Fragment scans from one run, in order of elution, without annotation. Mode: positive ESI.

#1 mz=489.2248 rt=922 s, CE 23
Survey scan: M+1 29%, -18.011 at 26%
73.9578	5
227.8846	5
377.1878	11
392.2227	5
400.9865	5
418.9940	6
433.2512	14
489.2249	1000

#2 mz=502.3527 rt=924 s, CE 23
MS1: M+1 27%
79.9415	544
228.9676	1000
243.9332	531
254.0678	549
264.7518	517
281.0511	528
299.0624	834
415.0339	564
477.9601	514

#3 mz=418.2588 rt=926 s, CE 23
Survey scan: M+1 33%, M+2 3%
88.9657	699
114.9550	787
228.9689	1000
378.9622	765
413.6725	934

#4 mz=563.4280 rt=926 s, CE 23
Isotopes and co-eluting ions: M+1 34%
419.3128	5
563.4274	1000

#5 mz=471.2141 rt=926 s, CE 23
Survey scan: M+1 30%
91.0884	16
117.1004	15
127.9707	17
228.9679	35
232.2206	14
237.1337	45
267.8340	19
277.1170	14
299.1225	15
405.3210	34
471.2140	1000

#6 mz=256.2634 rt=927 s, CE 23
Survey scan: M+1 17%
256.2631	1000

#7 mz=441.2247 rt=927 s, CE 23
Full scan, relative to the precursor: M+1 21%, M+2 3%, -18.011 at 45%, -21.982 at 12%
441.2242	1000
441.2973	46

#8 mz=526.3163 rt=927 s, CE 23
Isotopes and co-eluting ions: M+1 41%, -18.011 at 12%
59.0014	86
82.9502	89
83.0017	77
107.9669	155
123.1094	71
130.8722	83
145.1134	81
227.7413	107
245.1563	89
264.7260	88
327.2011	105
327.3770	90
332.9436	80
367.3390	78
441.2242	1000
442.2249	106
458.4486	81

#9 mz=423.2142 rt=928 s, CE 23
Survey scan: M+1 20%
70.8923	6
75.9141	7
76.0875	6
85.1013	7
107.8637	5
118.1353	6
127.0269	6
133.0863	11
202.0896	11
203.9898	7
423.2141	1000

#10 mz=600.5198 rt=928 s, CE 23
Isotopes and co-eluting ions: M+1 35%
202.0780	1000
203.0813	207
303.7860	185
366.0240	196
409.4628	171
415.2540	235
419.2137	169
473.0662	182

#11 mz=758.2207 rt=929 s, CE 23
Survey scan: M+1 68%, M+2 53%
126.8425	48
149.0451	181
167.0560	111
171.1518	48
184.0739	133
184.1819	49
202.0783	244
203.0807	50
221.0845	254
225.0442	64
239.0956	167
281.0515	412
287.8923	48
295.1036	99
299.0619	1000
299.0823	74
341.0186	168
355.0705	453
359.0287	437
367.7963	45
396.9527	45
415.0364	424
429.0886	552
503.1075	574
758.2203	92

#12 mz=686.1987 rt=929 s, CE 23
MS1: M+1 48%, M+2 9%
202.0780	416
221.0853	81
223.0825	91
225.0429	120
239.0965	198
275.7730	73
295.1039	82
325.6580	70
343.0140	139
351.3880	81
355.0699	367
356.0710	239
357.0680	369
359.0293	215
360.0302	170
361.0263	237
418.4885	77
429.0891	544
430.0899	362
431.0869	1000
643.5881	113
686.2008	134

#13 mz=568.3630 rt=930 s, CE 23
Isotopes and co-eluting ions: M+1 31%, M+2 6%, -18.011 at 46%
107.9672	209
139.9473	170
200.8232	165
202.0776	799
228.9601	168
250.1302	157
314.3898	137
483.2717	1000
518.5529	156

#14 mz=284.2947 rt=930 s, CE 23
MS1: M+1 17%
202.0775	6
284.2946	1000

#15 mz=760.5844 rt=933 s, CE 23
149.0449	215
184.0733	1000
187.0148	88
221.0851	173
228.9617	112
239.0952	216
281.0518	302
282.0510	134
283.0489	144
299.0623	498
300.0625	346
301.0596	425
355.0711	299
356.0703	124
357.0678	158
359.0287	194
360.0294	127
361.0273	250
415.0348	112
416.0379	217
417.0354	345
429.0903	336
430.0901	266
431.0875	371
432.0869	114
440.3717	89
440.4179	96
503.1086	192
504.1093	212
505.0638	107
505.1048	498
574.6276	89
662.4666	94
675.5491	175
710.8179	99
760.5784	205

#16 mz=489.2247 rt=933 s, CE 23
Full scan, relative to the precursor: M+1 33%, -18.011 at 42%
199.8675	5
228.9679	5
377.1884	13
433.2509	15
443.2396	6
489.2250	1000

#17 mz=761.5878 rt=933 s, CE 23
81.1133	138
91.0121	148
121.8560	154
139.8173	158
161.8050	166
171.9805	148
184.0734	1000
185.0766	209
209.0501	144
228.9641	411
281.0511	231
299.0623	466
300.0625	335
301.0605	314
307.7593	147
361.0259	194
429.0894	205
430.0872	217
431.0879	171
432.0871	240
504.1075	274
505.1054	328
506.1042	336
761.5849	210

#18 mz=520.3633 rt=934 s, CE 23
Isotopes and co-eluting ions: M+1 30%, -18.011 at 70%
66.9632	861
244.2279	921
273.8045	1000
329.6700	893

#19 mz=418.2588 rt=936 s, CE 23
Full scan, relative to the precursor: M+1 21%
53.9573	476
64.9774	536
146.0457	513
179.2261	523
228.9608	1000
228.9729	668
350.8181	547

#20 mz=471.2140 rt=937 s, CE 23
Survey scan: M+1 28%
125.9516	12
135.0295	14
237.1334	36
340.6679	15
405.3212	42
471.2138	1000

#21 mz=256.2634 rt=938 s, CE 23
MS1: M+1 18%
256.2633	1000

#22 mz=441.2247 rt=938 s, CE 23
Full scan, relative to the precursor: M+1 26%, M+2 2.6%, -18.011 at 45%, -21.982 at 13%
228.9687	5
441.2242	1000

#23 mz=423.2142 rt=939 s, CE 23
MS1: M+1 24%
51.9200	7
89.0598	15
185.8124	6
193.7978	6
225.1517	6
228.9602	9
255.8946	6
261.8907	6
297.3694	6
298.0726	6
321.2468	7
423.2138	1000

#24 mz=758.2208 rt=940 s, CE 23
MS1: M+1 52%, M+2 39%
149.0450	140
167.0561	71
184.0736	86
202.0893	77
221.0844	250
225.0430	144
228.9687	62
239.0945	196
281.0511	559
295.1038	94
299.0615	1000
341.0185	149
355.0702	420
359.0281	317
415.0368	451
429.0886	597
465.2510	40
503.1071	519
647.9641	44
758.2234	86

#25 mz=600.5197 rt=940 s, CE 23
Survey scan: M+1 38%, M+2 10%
64.0460	618
68.0922	503
94.9309	509
133.0859	544
202.0894	1000
224.0196	663
228.9621	684
334.9924	545
379.7000	649

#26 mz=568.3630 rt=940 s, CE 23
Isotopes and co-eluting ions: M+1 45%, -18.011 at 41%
116.1547	121
207.8052	129
228.9711	187
245.8056	136
483.2708	1000

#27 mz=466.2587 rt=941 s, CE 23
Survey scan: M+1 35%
78.9805	407
107.9114	423
107.9666	740
124.8975	416
165.9845	524
200.9767	389
202.0660	1000
350.0184	430
360.1072	461
381.1676	491

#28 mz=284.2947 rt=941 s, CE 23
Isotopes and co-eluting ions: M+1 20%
284.2944	1000

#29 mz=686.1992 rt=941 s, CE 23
97.8990	74
111.9024	79
126.1529	72
131.9749	66
221.0851	124
239.0946	131
276.9871	76
343.0156	198
355.0705	461
356.0694	204
357.0686	302
359.0294	237
360.0302	133
361.0262	257
429.0891	492
430.0890	317
431.0864	1000
565.9850	77
607.9056	83
623.7256	70
643.5902	100
686.1981	98

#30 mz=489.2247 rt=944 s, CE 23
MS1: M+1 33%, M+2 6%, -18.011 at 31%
228.9690	7
377.1877	12
400.9869	5
433.2506	16
489.2246	1000

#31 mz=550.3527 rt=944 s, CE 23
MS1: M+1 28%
69.0470	852
228.9722	1000
424.6771	812
498.1443	892
524.2593	858

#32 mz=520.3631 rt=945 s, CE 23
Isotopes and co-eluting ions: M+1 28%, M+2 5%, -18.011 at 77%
66.9465	192
202.0779	1000
226.0168	191
228.9649	506
260.7551	196
271.2972	192
455.1932	228
489.0619	213

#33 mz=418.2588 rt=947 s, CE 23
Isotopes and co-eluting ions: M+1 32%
52.9308	429
75.9078	493
110.9051	482
156.1178	483
228.9611	633
228.9743	588
231.1512	490
418.2596	1000

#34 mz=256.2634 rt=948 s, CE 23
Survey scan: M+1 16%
256.2631	1000

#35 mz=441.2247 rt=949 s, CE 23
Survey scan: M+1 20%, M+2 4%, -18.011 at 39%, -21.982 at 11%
228.9692	6
441.2244	1000

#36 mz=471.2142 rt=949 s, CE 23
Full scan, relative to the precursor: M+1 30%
137.1290	14
137.1610	14
141.0686	15
237.1338	31
295.1569	15
348.3343	13
372.0986	19
378.0145	15
405.3207	26
471.2140	1000

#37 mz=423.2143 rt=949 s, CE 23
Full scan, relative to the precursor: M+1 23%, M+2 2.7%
89.0595	7
133.0856	8
228.9638	8
407.3170	6
423.2139	1000

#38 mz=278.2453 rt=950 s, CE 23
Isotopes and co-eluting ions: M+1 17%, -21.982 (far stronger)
74.0158	113
151.0131	127
215.9595	140
252.3181	120
278.2453	1000

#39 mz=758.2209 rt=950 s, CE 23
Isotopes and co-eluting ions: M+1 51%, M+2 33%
80.0606	49
93.0178	49
136.1161	50
138.0106	46
149.0450	97
167.0554	78
169.8298	45
173.1653	50
180.0515	47
184.0731	85
188.8490	49
221.0849	190
225.0423	117
239.0952	222
252.9948	48
281.0511	562
295.1017	90
299.0616	1000
341.0184	177
355.0697	454
359.0291	437
415.0366	582
429.0886	629
475.0029	64
503.1073	714
662.0356	50

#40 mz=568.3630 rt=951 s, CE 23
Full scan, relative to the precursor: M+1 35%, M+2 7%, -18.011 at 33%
74.9144	161
95.9984	177
126.1428	127
140.9948	142
228.9680	390
236.0224	136
340.9188	149
432.7932	127
483.2711	1000
540.2247	143

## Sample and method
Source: Homo sapiens
MS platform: Thermo Orbitrap Exploris 240
Treatment: HCMV infection (TB40/E-GFP)
Strain: HFF-hTERT fibroblasts
Time: 48 hours post infection
Material: cultured fibroblast cells
Title: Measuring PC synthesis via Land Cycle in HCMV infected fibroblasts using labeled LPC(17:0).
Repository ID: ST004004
